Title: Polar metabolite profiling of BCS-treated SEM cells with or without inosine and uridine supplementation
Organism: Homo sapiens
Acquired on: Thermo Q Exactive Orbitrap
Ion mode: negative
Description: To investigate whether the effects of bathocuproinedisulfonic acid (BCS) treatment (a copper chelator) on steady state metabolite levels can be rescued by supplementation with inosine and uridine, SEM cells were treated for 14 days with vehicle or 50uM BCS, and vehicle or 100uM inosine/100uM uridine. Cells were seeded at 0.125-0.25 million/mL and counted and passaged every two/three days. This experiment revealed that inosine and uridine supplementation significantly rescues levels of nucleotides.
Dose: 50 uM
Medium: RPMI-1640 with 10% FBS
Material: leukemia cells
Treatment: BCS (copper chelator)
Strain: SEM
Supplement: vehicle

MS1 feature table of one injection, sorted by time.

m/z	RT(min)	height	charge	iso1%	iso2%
103.015	0.10	2.4e4	-	-	-
172.026	0.10	1.9e4	-	-	-
170.998	0.12	4.9e4	-	-	-
297.883	0.12	2.4e4	-	-	-
139.053	0.12	2.0e4	-	-	-
459.327	0.14	1.9e5	-	-	-
309.916	0.14	4.7e4	-	-	-
106.042	0.16	1.9e5	-	-	-
173.046	0.16	2.2e4	-	-	-
233.191	0.16	2.0e4	-	-	-
219.176	0.18	3.6e5	-	-	-
163.063	0.18	3.6e4	-	-	-
396.971	0.20	6.7e4	-	-	-
327.309	0.20	6.0e4	-	-	-
136.053	0.20	3.4e4	-	-	-
107.037	0.20	3.3e4	-	-	-
329.154	0.20	3.1e4	-	-	-
122.037	0.20	2.8e4	-	-	-
194.047	0.20	1.8e4	-	-	-
170.029	0.22	3.6e4	-	-	-
249.977	0.22	3.2e4	-	-	-
295.207	0.22	3.1e4	-	-	-
346.872	0.22	2.9e4	-	-	-
149.098	0.22	2.9e4	-	-	-
364.359	0.22	2.9e4	-	-	-
141.022	0.22	2.4e4	-	-	-
134.037	0.22	2.4e4	-	-	-
338.343	0.22	1.9e4	-	-	-
130.052	0.24	2.2e4	-	-	-
82.041	0.24	1.8e4	-	-	-
163.114	0.26	3.9e5	1	15	-
148.053	0.26	3.1e4	-	-	-
380.862	0.26	2.3e4	-	-	-
105.937	0.28	3.3e4	-	-	-
380.906	0.28	2.2e4	-	-	-
147.021	0.28	2.0e4	-	-	-
103.040	0.28	1.9e4	-	-	-
269.101	0.30	3.6e4	-	-	-
187.026	0.30	2.2e4	-	-	-
744.956	0.32	2.8e4	-	-	-
138.861	0.36	1.8e4	-	-	-
311.296	0.38	2.1e4	-	-	-
380.977	0.38	2.0e4	-	-	-
190.037	0.40	2.5e4	-	-	-
179.011	0.40	2.3e4	-	-	-
119.036	0.40	2.0e4	-	-	-
108.023	0.40	1.8e4	-	-	-
302.928	0.40	1.7e4	-	-	-
707.144	0.42	2.4e4	-	-	-
161.047	0.42	1.9e4	-	-	-
227.093	0.42	1.9e4	-	-	-
124.005	0.44	3.5e4	-	-	-
192.024	0.44	2.2e4	-	-	-
198.987	0.44	2.1e4	-	-	-
260.918	0.44	1.9e4	-	-	-
239.129	0.44	1.8e4	-	-	-
270.207	0.46	2.5e4	-	-	-
139.977	0.46	2.3e4	-	-	-
166.958	0.46	2.2e4	-	-	-
197.098	0.46	2.0e4	-	-	-
388.969	0.46	1.9e4	-	-	-
82.041	0.46	1.8e4	-	-	-
130.016	0.46	1.7e4	-	-	-
229.959	0.48	2.3e4	-	-	-
179.996	0.48	2.1e4	-	-	-
141.022	0.50	3.6e4	-	-	-
125.901	0.50	3.0e4	-	-	-
139.011	0.50	2.3e4	-	-	-
210.932	0.50	2.3e4	-	-	-
337.184	0.50	2.1e4	-	-	-
153.008	0.50	1.9e4	-	-	-
241.181	0.50	1.9e4	-	-	-
112.989	0.52	1.6e5	-	-	-
144.977	0.52	2.1e4	-	-	-
170.981	0.54	2.0e4	-	-	-
125.902	0.56	3.2e4	-	-	-
213.114	0.58	2.0e4	-	-	-
155.019	0.58	1.9e4	-	-	-
185.970	0.60	2.0e4	-	-	-
264.160	0.60	2.0e4	-	-	-
312.291	0.60	1.9e4	-	-	-
227.093	0.62	2.1e4	-	-	-
242.961	0.64	1.8e4	-	-	-
325.168	0.64	1.7e4	-	-	-
141.022	0.66	3.5e4	-	-	-
127.053	0.66	2.5e4	-	-	-
299.202	0.66	2.0e4	-	-	-
270.135	0.66	1.8e4	-	-	-
196.026	0.68	2.2e4	-	-	-
311.296	0.68	1.7e4	-	-	-
168.083	0.70	3.3e4	-	-	-
257.212	0.70	2.0e4	-	-	-
894.949	0.70	1.7e4	-	-	-
328.184	0.72	1.9e4	-	-	-
79.957	0.72	1.8e4	-	-	-
141.093	0.74	2.6e4	-	-	-
297.917	0.74	2.5e4	-	-	-
260.929	0.74	2.3e4	-	-	-
124.005	0.76	3.0e4	-	-	-
223.029	0.76	2.2e4	-	-	-
